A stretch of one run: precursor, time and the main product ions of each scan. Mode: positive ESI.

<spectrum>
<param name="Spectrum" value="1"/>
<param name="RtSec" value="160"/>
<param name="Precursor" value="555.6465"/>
<Mz>89.0583 133.0852 144.0769 166.0905 177.1116 178.1138 188.1021 196.0862 199.0949 210.1160 221.1356 232.1285 240.1131 251.0783 277.1007 283.1727 349.1847 393.2072 437.2394 481.2615 525.2897 555.6396</Mz>
<y>31 100 22 12 77 11 20 13 10 15 26 9 11 18 12 19 13 16 12 10 11 15</y>
</spectrum>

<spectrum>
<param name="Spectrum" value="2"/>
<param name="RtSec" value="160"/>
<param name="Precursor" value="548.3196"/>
<Mz>89.0572 102.0675 113.0576 117.0885 124.0794 131.0683 133.0847 134.0881 177.1120 188.1024 199.0932 221.1372 233.0674 239.1471 251.0788 283.1741 331.1693 391.1944 437.2265 479.2525 525.2845</Mz>
<y>32 8 4 5 9 8 100 5 65 7 6 15 5 4 5 5 5 6 5 5 9</y>
</spectrum>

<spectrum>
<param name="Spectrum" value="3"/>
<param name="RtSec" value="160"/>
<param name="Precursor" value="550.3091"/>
<Mz>87.0434 89.0589 102.0650 111.0741 117.0890 124.0804 131.0697 133.0847 134.0905 177.1114 221.1383 239.1451 243.1225 283.1719</Mz>
<y>8 36 9 6 5 9 5 100 5 47 16 6 4 7</y>
</spectrum>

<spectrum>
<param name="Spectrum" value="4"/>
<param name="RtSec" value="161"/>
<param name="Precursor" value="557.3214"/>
<Mz>87.0432 89.0587 102.0659 113.0586 124.0812 133.0850 144.0766 177.0521 177.1114 178.1143 207.0514 221.1384 233.0692 239.1481 305.1566 349.1803 393.2065 435.2166 437.2359 463.2527 481.2580 525.2855</Mz>
<y>7 34 17 6 7 100 14 9 70 7 6 20 6 7 8 13 10 9 12 6 11 8</y>
</spectrum>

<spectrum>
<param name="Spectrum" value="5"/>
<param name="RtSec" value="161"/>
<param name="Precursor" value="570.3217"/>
<Mz>89.0574 124.0793 131.0715 133.0849 144.0772 166.0894 177.1113 178.1136 188.1029 210.1167 221.1367 239.1465 283.1712 349.1844 391.1958 393.2116 437.2380 438.2397 444.2124 445.2120 481.2604 525.2870</Mz>
<y>18 10 7 100 16 16 52 7 11 8 19 7 11 8 6 10 17 6 6 6 11 8</y>
</spectrum>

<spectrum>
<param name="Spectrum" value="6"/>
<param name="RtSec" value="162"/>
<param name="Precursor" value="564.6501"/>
<Mz>87.0417 89.0571 90.0622 102.0662 113.0599 117.0890 124.0780 131.0643 133.0847 134.0870 144.0766 146.0919 155.0980 177.1106 178.1135 221.1374 239.1521 251.0793 283.1738</Mz>
<y>11 34 4 13 5 8 4 6 100 6 7 5 4 52 5 11 8 4 8</y>
</spectrum>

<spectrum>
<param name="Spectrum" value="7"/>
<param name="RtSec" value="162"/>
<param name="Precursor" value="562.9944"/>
<Mz>80.0524 87.0440 89.0577 102.0652 113.0562 117.0892 124.0804 131.0711 133.0842 134.0899 144.0783 159.1001 175.0916 177.1119 178.1138 221.1345 239.1487 251.0773 283.1790 349.1867 561.2770</Mz>
<y>5 6 29 11 4 6 11 5 100 5 4 7 8 50 5 9 5 4 6 5 4</y>
</spectrum>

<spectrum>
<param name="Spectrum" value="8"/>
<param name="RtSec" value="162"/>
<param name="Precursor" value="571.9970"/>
<Mz>87.0427 89.0573 102.0666 133.0853 144.0754 177.1108 178.1154 180.0999 188.1024 199.0936 221.1373 279.0767 283.1730 287.1492 305.1551 309.1874 375.1986 393.2117 437.2332 481.2596 525.2838 569.3154</Mz>
<y>11 29 8 100 8 63 9 8 9 11 17 14 9 8 12 9 11 12 13 12 14 11</y>
</spectrum>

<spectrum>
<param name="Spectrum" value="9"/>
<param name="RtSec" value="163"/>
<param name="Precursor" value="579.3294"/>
<Mz>87.0441 89.0580 102.0669 115.0735 124.0824 133.0845 134.0880 166.0890 177.1116 178.1152 188.1040 221.1388 239.1449 251.0811 271.0630 277.0892 283.1756 331.1691 349.1857 393.2098</Mz>
<y>9 25 8 7 5 100 4 4 50 5 4 12 5 4 4 4 9 4 4 4</y>
</spectrum>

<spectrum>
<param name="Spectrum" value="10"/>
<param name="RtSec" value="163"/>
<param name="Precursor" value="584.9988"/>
<Mz>89.0587 102.0660 124.0782 133.0844 134.0873 144.0773 166.0894 175.0954 177.1115 178.1163 188.1046 221.1380 283.1741 305.1603 349.1834 393.2088 419.2281 437.2325 475.9973 525.2952 558.0161 569.3154</Mz>
<y>33 6 8 100 9 8 9 6 73 13 12 14 7 7 11 15 6 10 8 10 19 9</y>
</spectrum>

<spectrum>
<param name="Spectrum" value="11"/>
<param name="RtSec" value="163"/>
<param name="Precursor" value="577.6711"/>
<Mz>89.0581 102.0652 117.0867 131.0663 133.0841 177.1108 178.1163 195.1203 221.1378 239.1492 283.1708 375.1929</Mz>
<y>30 6 5 7 100 61 7 7 10 9 8 4</y>
</spectrum>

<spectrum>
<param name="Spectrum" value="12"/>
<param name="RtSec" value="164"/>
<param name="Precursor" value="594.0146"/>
<Mz>89.0578 102.0636 124.0791 126.0897 133.0843 134.0877 144.0762 166.0850 177.1114 178.1133 221.1387 239.1482 255.1878 283.1743 299.1756 300.1801 301.1891 344.1752 345.1808 346.1840 470.2644 471.2647</Mz>
<y>39 9 12 8 100 10 9 8 56 9 25 9 9 9 27 29 8 11 72 9 91 24</y>
</spectrum>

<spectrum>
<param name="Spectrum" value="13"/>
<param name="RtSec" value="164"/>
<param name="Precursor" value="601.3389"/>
<Mz>89.0582 102.0670 131.0706 133.0842 144.0762 146.0936 166.0891 177.1115 178.1135 188.1034 199.0896 221.1383 239.1463 243.1227 283.1740 349.1812 393.2086 437.2349 481.2626 525.2876 569.3130 601.3340</Mz>
<y>21 6 11 100 12 9 9 69 8 12 7 22 7 8 7 10 14 14 10 7 10 8</y>
</spectrum>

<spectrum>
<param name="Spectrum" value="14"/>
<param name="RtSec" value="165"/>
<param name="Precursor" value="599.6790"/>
<Mz>89.0592 117.0897 124.0769 133.0844 144.0773 177.1111 188.0994 221.1381 271.0953 283.1763 331.1625 337.2054 345.1816 349.1850 375.1948 437.2344 454.2236 471.2682 472.2693 481.2526 525.2886 569.3031</Mz>
<y>31 12 7 100 20 51 7 23 9 15 8 12 7 11 7 12 7 17 9 8 10 8</y>
</spectrum>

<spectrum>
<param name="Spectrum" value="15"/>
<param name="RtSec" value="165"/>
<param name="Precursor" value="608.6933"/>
<Mz>87.0411 89.0581 102.0664 113.0571 117.0897 124.0778 131.0679 133.0848 134.0923 177.1107 178.1142 180.1006 221.1370 283.1740 299.1781 303.1721 304.1697 317.1470 330.0972 357.1844 358.1902 569.3156</Mz>
<y>10 31 7 5 9 7 11 100 8 61 7 53 14 9 6 9 6 6 13 5 7 5</y>
</spectrum>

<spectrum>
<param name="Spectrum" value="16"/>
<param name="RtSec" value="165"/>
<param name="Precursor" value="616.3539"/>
<Mz>89.0583 102.0660 117.0900 124.0788 126.0913 133.0848 144.0764 146.0916 166.0883 175.0925 177.1106 210.1172 221.1370 239.1471 283.1750 349.1860 393.2059 437.2393 481.2594 525.2921 569.3174 613.3336</Mz>
<y>22 16 11 20 9 100 19 13 10 9 66 10 11 9 14 11 15 12 11 15 17 12</y>
</spectrum>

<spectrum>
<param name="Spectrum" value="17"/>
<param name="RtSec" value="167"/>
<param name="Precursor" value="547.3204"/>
<Mz>180.1022 225.1392 255.1500 271.1440 272.1513 273.1548 283.1418 297.1593 298.1670 299.1697 300.1731 422.2438 423.2476 424.2486 547.3244</Mz>
<y>6 7 5 9 30 5 5 35 100 25 4 51 23 5 31</y>
</spectrum>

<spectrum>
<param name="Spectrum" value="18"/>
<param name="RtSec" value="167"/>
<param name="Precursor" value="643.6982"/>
<Mz>89.0569 115.0776 117.0894 133.0840 166.0921 177.1091 178.1117 180.1037 188.1028 199.0916 221.1336 243.1228 283.1726 347.1606 349.1843 393.2142 437.2304 502.2605 507.2905 602.0247 603.0300 614.3308</Mz>
<y>17 9 11 100 13 52 10 28 13 9 14 14 16 11 12 12 13 10 13 35 11 9</y>
</spectrum>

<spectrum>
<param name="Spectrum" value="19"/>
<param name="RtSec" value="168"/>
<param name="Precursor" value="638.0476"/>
<Mz>133.0852 168.0999 175.0963 177.1116 180.0986 236.1012 303.1689 329.1829 330.1865 331.1747 331.2036 419.2218 602.0297 622.0338 636.2934</Mz>
<y>37 5 4 16 5 5 5 100 19 7 5 4 11 4 6</y>
</spectrum>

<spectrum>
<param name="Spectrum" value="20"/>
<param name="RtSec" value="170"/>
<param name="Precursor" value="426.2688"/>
<Mz>122.0945 126.0918 180.1028 272.1499 300.1847 301.1900 302.1923 303.1753 426.2729</Mz>
<y>8 8 6 6 9 100 22 4 30</y>
</spectrum>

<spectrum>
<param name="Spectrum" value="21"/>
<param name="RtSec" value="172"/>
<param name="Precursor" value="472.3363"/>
<Mz>135.0785 147.0781 147.1153 149.0954 159.1150 161.0967 161.1315 162.1333 215.1809 255.2115 257.0450 273.2214 274.2253 365.2924 383.2949 384.2946 395.2928 412.3214 413.3232 443.3131</Mz>
<y>22 8 6 14 6 5 38 4 4 46 4 100 27 4 9 5 7 29 8 12</y>
</spectrum>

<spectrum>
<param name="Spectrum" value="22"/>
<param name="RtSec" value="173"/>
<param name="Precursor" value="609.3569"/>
<Mz>86.0956 126.0886 166.0848 180.1014 194.1194 209.0728 283.0962 301.1510 307.0804 358.1849 359.1955 360.1947 482.1388 484.2800 485.2856 486.2896 487.2863 609.3653</Mz>
<y>4 6 5 27 4 4 4 6 5 6 68 17 13 100 31 5 5 47</y>
</spectrum>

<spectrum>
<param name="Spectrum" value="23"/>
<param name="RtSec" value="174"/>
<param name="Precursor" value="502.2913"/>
<Mz>345.1418 382.3449 383.3479 502.2957</Mz>
<y>5 100 29 40</y>
</spectrum>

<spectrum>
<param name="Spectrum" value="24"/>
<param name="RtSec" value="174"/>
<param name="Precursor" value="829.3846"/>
<Mz>130.0645 137.0730 146.0594 155.0682 180.0966 209.0804 222.1629 248.1590 250.1546 251.1320 251.1606 265.1268 266.1414 293.1366 310.1898 312.1931 338.1805 356.1977 357.2374 395.1970 826.3822 829.3892</Mz>
<y>4 5 17 8 12 5 4 4 100 5 17 7 7 5 16 4 10 9 5 4 5 16</y>
</spectrum>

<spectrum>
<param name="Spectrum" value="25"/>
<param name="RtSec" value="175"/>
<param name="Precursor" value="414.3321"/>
<Mz>91.0529 98.0940 112.0733 123.0435 137.0576 140.1077 146.0276 147.1198 161.1331 173.1326 182.0837 251.0859 255.2039 277.0925 301.1379 331.2191 339.2152 367.2944 396.3308 398.3450 412.3204 414.3360</Mz>
<y>1 1 1 1 1 1 1 1 2 1 1 1 1 1 1 1 1 1 1 1 1 100</y>
</spectrum>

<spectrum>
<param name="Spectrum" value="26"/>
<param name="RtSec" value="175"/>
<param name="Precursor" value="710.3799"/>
<Mz>96.8938 137.0558 180.1000 293.1266 414.3419 460.2276 467.1608 511.2681 512.2708 524.2802 583.2926 583.3367 584.3527 585.2303 585.3049 586.3093 587.3146 601.2568 622.0338 708.3625 708.4281 710.3885</Mz>
<y>3 6 8 8 3 9 4 5 4 6 5 4 4 3 44 12 3 3 4 14 10 100</y>
</spectrum>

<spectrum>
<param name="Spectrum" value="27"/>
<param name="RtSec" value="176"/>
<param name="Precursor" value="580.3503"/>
<Mz>133.0666 271.0573 283.1435 299.1745 300.1856 304.1125 316.1189 394.2097 408.2282 422.2433 423.2493 424.2549 425.2571 436.1773 437.1794 454.1882 455.1932 547.3248 548.3362 561.2560 577.3288 580.3417</Mz>
<y>8 9 6 22 13 7 13 15 7 90 100 37 9 53 14 14 8 19 13 7 6 6</y>
</spectrum>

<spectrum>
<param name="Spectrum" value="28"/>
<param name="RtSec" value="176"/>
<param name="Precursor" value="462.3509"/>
<Mz>140.1077 145.0968 147.1188 157.0983 159.1171 161.1319 165.0922 171.1138 173.0944 199.1107 217.1199 255.2114 273.2213 274.2256 275.2258 287.1967 412.3229 413.3051 414.3063 415.3059 430.3340 443.2743</Mz>
<y>28 20 12 14 17 42 33 22 20 35 17 27 100 25 12 11 28 44 14 10 29 11</y>
</spectrum>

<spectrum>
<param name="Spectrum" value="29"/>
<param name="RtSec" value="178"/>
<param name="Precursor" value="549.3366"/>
<Mz>299.1747 300.1822 301.1882 302.1927 424.2585 425.2644 426.2732 427.2766 549.3420</Mz>
<y>47 100 47 7 40 26 29 8 43</y>
</spectrum>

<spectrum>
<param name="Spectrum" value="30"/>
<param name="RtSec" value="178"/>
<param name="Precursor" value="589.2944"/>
<Mz>166.0898 180.1012 299.1397 299.1812 329.1506 330.0975 332.1146 343.1252 343.1674 344.1747 348.2035 377.1795 391.1870 406.2127 450.1984 464.2193 465.2242 466.2326 467.2365 468.2492 558.0116 589.2982</Mz>
<y>7 8 20 7 12 7 11 6 10 18 7 6 7 10 39 68 100 100 33 10 19 24</y>
</spectrum>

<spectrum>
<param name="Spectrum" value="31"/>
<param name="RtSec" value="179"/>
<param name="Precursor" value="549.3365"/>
<Mz>299.1746 300.1821 301.1857 424.2586 425.2656 426.2706 549.3428</Mz>
<y>52 100 21 12 19 6 27</y>
</spectrum>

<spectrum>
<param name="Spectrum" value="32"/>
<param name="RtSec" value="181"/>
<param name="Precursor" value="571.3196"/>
<Mz>107.0891 202.0853 299.1387 299.1746 300.1815 301.1839 321.1508 322.1661 323.1670 324.1731 402.2436 424.2623 425.2664 446.2482 447.2460 448.2599 449.2572 466.2326 467.2431 549.3452 550.3432 571.3226</Mz>
<y>8 10 36 42 100 18 24 30 23 10 9 6 26 14 23 25 13 64 28 32 13 39</y>
</spectrum>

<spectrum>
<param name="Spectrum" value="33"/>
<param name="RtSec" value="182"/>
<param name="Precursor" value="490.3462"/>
<Mz>121.0631 147.1148 161.0949 161.1315 165.0897 178.1215 255.2104 256.2143 273.2207 274.2243 383.2933 384.2962 412.3200 413.3224 430.3306 431.3342 472.3419 473.3448 490.3520</Mz>
<y>6 5 6 28 7 6 23 5 64 13 33 9 37 11 100 27 16 5 34</y>
</spectrum>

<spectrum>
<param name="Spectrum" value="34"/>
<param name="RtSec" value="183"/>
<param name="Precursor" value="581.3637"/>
<Mz>130.0672 233.1666 257.1628 285.1622 299.1729 300.1819 301.1646 301.1844 302.1848 329.1905 408.2324 422.2454 423.2466 424.2587 425.2606 426.2726 547.3307 548.3314 549.3419 550.3441 579.3502 581.3668</Mz>
<y>9 9 23 15 36 67 9 15 9 9 10 77 97 100 40 11 26 11 34 22 10 11</y>
</spectrum>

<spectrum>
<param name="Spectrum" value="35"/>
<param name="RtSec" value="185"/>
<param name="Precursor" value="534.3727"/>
<Mz>121.0640 147.1150 161.0946 161.1305 165.0895 178.1237 255.2095 281.2260 299.2359 300.2422 317.2476 318.2466 427.3208 428.3253 456.3461 457.3448 474.3586 475.3607 476.3629 516.3674 517.3680 534.3777</Mz>
<y>5 6 5 6 5 8 8 11 36 10 25 6 25 6 31 11 100 35 4 17 6 46</y>
</spectrum>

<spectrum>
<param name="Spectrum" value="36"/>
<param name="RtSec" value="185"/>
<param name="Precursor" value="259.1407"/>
<Mz>122.0600 138.0933 173.0679 174.1161 186.0889 187.0866 187.1233 188.1081 188.1297 189.1009 199.0985 201.0714 201.1028 202.1095 203.1527 214.1202 215.1136 216.1262 217.1286 231.1494 232.1537 259.1440</Mz>
<y>12 10 10 19 13 17 13 12 21 30 11 11 21 14 22 10 11 30 12 100 14 10</y>
</spectrum>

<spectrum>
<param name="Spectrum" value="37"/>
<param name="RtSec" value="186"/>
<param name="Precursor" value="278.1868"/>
<Mz>91.0527 105.0682 115.0524 117.0684 129.0686 141.0696 155.0841 178.0769 179.0841 191.0847 192.0906 193.0995 203.0849 204.0919 205.1003 206.1038 217.1003 218.1081 219.1117 233.1318 234.1350 278.1891</Mz>
<y>26 39 12 46 14 8 28 33 35 100 29 14 33 34 53 9 13 73 11 57 12 21</y>
</spectrum>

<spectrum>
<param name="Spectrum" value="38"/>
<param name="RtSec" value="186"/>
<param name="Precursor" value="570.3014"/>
<Mz>107.0847 121.0603 147.1160 161.0933 161.1327 165.0889 238.0667 255.2069 273.2212 383.2964 384.2957 412.3197 413.3252 430.3292 431.3402 472.3408 473.3427 490.0136 490.3519 491.3569 492.2620 510.2944</Mz>
<y>10 8 5 5 7 6 6 13 42 22 7 36 15 100 32 19 6 6 65 12 6 30</y>
</spectrum>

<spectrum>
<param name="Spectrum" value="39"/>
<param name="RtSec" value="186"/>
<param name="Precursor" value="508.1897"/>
<Mz>107.0479 107.0873 133.0642 135.1149 149.0572 153.0547 157.0823 165.0542 166.0562 173.1320 181.0845 187.1476 191.0715 203.1438 273.2270 285.1106 286.1213 303.1216 342.1129 370.2022 428.3222 446.3166</Mz>
<y>9 8 28 10 8 12 8 100 10 10 7 8 10 7 9 68 18 15 6 7 6 7</y>
</spectrum>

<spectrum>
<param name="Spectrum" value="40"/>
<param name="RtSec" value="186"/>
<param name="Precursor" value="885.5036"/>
<Mz>120.0826 127.0349 155.0652 180.1032 343.1671 344.1595 344.1962 456.2488 466.2321 468.2516 469.2515 486.3103 581.3199 593.3328 594.3361 635.3425 636.3617 760.4306 761.4301 762.4587 883.4924 885.5137</Mz>
<y>4 3 5 9 17 4 3 11 4 37 12 3 4 35 12 3 3 33 12 3 11 100</y>
</spectrum>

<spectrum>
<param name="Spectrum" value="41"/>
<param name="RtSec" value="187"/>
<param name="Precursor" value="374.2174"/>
<Mz>162.0963 206.0879 220.0948 221.1057 222.1124 235.1237 236.1258 239.1628 247.9331 249.1370 250.1478 251.1485 252.1583 265.9490 309.9499 311.1051 311.9524 331.9527</Mz>
<y>6 6 12 46 6 47 11 4 4 60 100 20 5 5 5 4 4 5</y>
</spectrum>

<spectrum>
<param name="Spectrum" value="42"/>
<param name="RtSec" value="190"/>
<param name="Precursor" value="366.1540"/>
<Mz>180.1020 182.0488 183.0445 194.0469 250.1120</Mz>
<y>5 100 7 23 23</y>
</spectrum>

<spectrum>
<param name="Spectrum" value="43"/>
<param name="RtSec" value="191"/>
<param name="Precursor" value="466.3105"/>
<Mz>133.0983 147.1144 158.0794 159.1160 185.1326 199.1486 209.1319 210.1337 211.1469 213.1635 223.1464 225.1645 227.1425 227.1786 229.1555 295.2379 319.2411 320.2429 337.2513 338.2536 412.2852 413.2872</Mz>
<y>14 13 25 29 22 38 51 14 22 46 15 16 55 27 18 18 67 17 100 26 100 30</y>
</spectrum>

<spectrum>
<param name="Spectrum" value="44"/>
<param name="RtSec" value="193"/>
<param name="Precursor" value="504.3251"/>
<Mz>109.0640 147.1152 149.0978 151.0728 161.1315 170.0806 179.0695 192.0991 193.0851 210.1121 255.2104 256.2146 273.2204 274.2260 357.2764 383.2954 415.2793 426.3006 444.3094 445.3117 486.3199 504.3313</Mz>
<y>6 9 7 6 36 9 21 9 8 11 32 7 100 18 6 7 10 8 48 13 8 28</y>
</spectrum>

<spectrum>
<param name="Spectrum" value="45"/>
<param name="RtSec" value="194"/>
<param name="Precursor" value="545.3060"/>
<Mz>112.0718 123.0435 180.0990 189.0526 221.1160 227.1144 253.1382 255.1573 299.1757 300.1821 346.1982 404.1931 405.2046 406.2164 419.2198 420.1659 420.2293 421.1331 421.2278 422.2397 543.2991 543.3353</Mz>
<y>13 11 13 10 10 8 20 17 10 12 10 34 11 21 8 11 100 8 41 31 15 13</y>
</spectrum>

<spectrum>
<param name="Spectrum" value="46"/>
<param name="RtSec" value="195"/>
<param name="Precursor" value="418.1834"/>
<Mz>107.0841 130.0627 133.0992 147.1144 157.0994 173.1351 187.0701 244.0950 245.0969 289.1289 295.1464 298.1678 400.3512</Mz>
<y>6 30 6 6 5 4 5 100 15 39 4 5 4</y>
</spectrum>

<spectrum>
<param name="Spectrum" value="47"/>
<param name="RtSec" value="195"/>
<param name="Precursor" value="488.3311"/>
<Mz>135.0792 147.0779 149.0965 161.0949 161.1315 165.0907 255.2094 271.2051 272.2068 273.2210 274.2253 381.2769 382.2819 383.2885 410.3048 411.3046 412.3203 428.3150 429.3149 430.3311 470.3267 488.3359</Mz>
<y>26 16 13 17 43 13 39 100 24 56 11 27 9 11 47 16 34 85 22 31 12 28</y>
</spectrum>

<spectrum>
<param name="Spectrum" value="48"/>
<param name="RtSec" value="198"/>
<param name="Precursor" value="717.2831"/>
<Mz>123.0409 130.0609 155.0687 159.1194 214.1214 225.1398 239.1581 262.1224 271.0630 287.1308 293.1837 297.1171 322.1480 389.2056 492.2376 493.2601 523.2449 566.2325 580.2711 581.2650 594.2975 674.3200</Mz>
<y>35 44 36 31 33 33 73 30 32 32 31 51 31 30 30 34 36 30 100 87 31 34</y>
</spectrum>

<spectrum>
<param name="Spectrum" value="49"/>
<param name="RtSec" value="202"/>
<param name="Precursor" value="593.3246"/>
<Mz>180.0995 181.1046 299.0543 301.1542 302.1614 303.1637 345.1807 466.1497 466.2338 470.2635</Mz>
<y>54 10 11 100 17 9 6 5 5 8</y>
</spectrum>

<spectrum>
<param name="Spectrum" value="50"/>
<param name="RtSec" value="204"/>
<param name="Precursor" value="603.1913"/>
<Mz>83.0855 126.0922 163.0735 166.0895 168.1059 180.0996 182.0764 286.1484 289.1542 293.0892 299.1378 315.0486 316.0518 337.2092 406.0919 407.1007 462.1214 478.1104 479.1186 480.1271 481.1333 603.1942</Mz>
<y>5 6 5 6 5 7 7 9 8 5 5 29 6 5 27 9 4 15 39 100 29 9</y>
</spectrum>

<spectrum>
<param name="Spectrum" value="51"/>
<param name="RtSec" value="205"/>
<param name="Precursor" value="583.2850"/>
<Mz>123.0541 191.1018 197.1093 378.1215 386.1649 386.2278 456.2487 521.2866 522.2974 523.2664 524.2722 525.2764 537.2910 539.2999 558.0132 565.2791 566.2389 566.2814 567.2866 581.2606 581.2974 583.2911</Mz>
<y>6 6 5 11 6 8 7 31 14 91 36 6 6 5 28 91 10 39 7 8 7 100</y>
</spectrum>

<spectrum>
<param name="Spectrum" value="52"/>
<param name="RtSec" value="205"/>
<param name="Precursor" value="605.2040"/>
<Mz>315.0477 406.0916 479.1190 480.1283 481.1313</Mz>
<y>18 6 7 100 30</y>
</spectrum>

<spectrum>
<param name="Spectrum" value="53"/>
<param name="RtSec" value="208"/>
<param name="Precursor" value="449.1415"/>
<Mz>86.0597 95.0812 119.0805 145.0981 147.1165 157.0984 201.1623 211.1468 213.1652 251.1817 258.0312 260.0267 286.0280 287.0290 288.0233 318.0540 320.0526 364.0898 379.2995 397.3105 415.3204</Mz>
<y>7 5 5 8 5 4 4 5 5 5 18 6 100 15 20 19 5 5 4 7 4</y>
</spectrum>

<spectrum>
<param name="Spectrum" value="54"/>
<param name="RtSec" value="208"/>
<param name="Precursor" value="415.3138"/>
<Mz>135.1170 145.1016 147.1166 159.1168 161.1318 163.1118 169.0998 173.1312 195.1170 197.1328 199.1419 227.1837 251.1781 253.1977 255.2093 256.2108 273.2191 274.2241 279.2101 379.2975 398.3404 399.3422</Mz>
<y>22 28 21 29 78 14 15 15 12 19 14 13 13 19 91 11 100 27 19 12 78 23</y>
</spectrum>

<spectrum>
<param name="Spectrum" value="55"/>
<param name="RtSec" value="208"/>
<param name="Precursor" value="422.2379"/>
<Mz>107.0794 130.0630 135.1680 163.0730 166.0859 168.0789 175.1126 180.1017 182.0958 185.1060 255.1474 256.1516 277.1335 280.1227 295.0950 295.1426 296.1446 297.1635 335.1940 337.1984 339.2231 365.3011</Mz>
<y>7 31 5 6 29 6 6 33 6 12 26 10 5 6 9 100 33 16 6 8 10 5</y>
</spectrum>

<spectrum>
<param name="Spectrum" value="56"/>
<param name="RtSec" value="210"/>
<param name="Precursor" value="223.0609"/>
<Mz>151.0168 164.9876 169.0374 171.0155 177.9568 180.9286 191.0008 196.9680 198.9893 207.0333 208.0318 209.0102 210.0120 211.0099 216.9985</Mz>
<y>9 7 29 18 6 6 73 11 6 72 20 100 28 18 6</y>
</spectrum>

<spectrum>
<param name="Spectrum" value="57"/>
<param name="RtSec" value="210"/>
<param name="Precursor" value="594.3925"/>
<Mz>84.0772 93.0686 107.0815 108.0858 121.0985 135.1152 144.0997 147.1174 163.1443 180.1037 288.1471 303.1717 304.1376 305.1441 306.1543 307.1584 323.1617 345.1790 468.2698 470.2627 471.2739 581.2900</Mz>
<y>9 14 13 7 9 18 35 10 9 40 8 7 69 17 100 20 6 12 8 12 7 7</y>
</spectrum>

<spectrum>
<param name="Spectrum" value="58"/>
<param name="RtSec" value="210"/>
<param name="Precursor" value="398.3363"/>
<Mz>98.0952 398.3409</Mz>
<y>1 100</y>
</spectrum>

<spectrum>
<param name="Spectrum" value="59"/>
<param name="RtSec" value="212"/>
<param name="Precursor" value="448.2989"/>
<Mz>105.0690 133.0630 133.1006 145.0992 149.1269 157.0986 159.1142 161.1310 171.1165 175.1097 185.1325 199.1477 201.1636 213.1617 271.2002 282.1117 283.2391 289.2177 309.1183 309.2584 337.2473 355.2596</Mz>
<y>17 100 13 34 19 16 17 19 18 20 16 29 15 18 18 19 12 33 12 35 14 31</y>
</spectrum>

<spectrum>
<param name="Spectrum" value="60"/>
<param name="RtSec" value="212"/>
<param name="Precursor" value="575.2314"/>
<Mz>123.0731 135.0417 155.0667 165.0171 166.0863 270.0817 283.0604 285.0864 302.1135 305.0964 328.0845 329.0905 330.0969 331.0989 450.1547 451.1053 451.1559 452.1624 545.3105 557.2870 573.3190 575.2297</Mz>
<y>8 8 6 10 10 6 26 7 7 7 7 6 100 20 89 7 15 11 8 7 10 17</y>
</spectrum>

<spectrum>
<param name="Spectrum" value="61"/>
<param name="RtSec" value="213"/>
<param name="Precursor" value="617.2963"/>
<Mz>148.0747 149.0788 166.0827 166.1117 180.1024 191.0718 223.0921 255.1091 267.1023 273.1605 283.1447 287.1378 301.1519 303.1429 331.9541 351.9449 393.9648 415.9705 455.9889 477.9924 539.9999 558.0165</Mz>
<y>100 15 27 11 18 14 12 15 12 23 14 18 13 11 17 12 21 13 20 34 70 47</y>
</spectrum>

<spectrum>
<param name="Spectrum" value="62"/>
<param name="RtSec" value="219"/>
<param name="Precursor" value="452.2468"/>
<Mz>132.0793 145.0520 160.0742 161.0790 168.0991 180.1022 203.1821 271.2065 325.1543</Mz>
<y>9 7 100 12 11 13 4 4 6</y>
</spectrum>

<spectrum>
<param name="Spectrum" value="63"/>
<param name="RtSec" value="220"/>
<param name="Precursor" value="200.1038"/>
<Mz>106.0624 107.0709 108.0431 109.0502 110.0531 168.0726 185.0820 200.1066</Mz>
<y>13 23 20 100 6 4 8 27</y>
</spectrum>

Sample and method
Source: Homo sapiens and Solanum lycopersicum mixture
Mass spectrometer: maXis
Sample: extract: 70/30 methanol/water, SPE Oasis HLB; serum percent: 0; material: mixture of human serum (NIST SRM 1950), human fecal extracts and tomato seedling extract
Title: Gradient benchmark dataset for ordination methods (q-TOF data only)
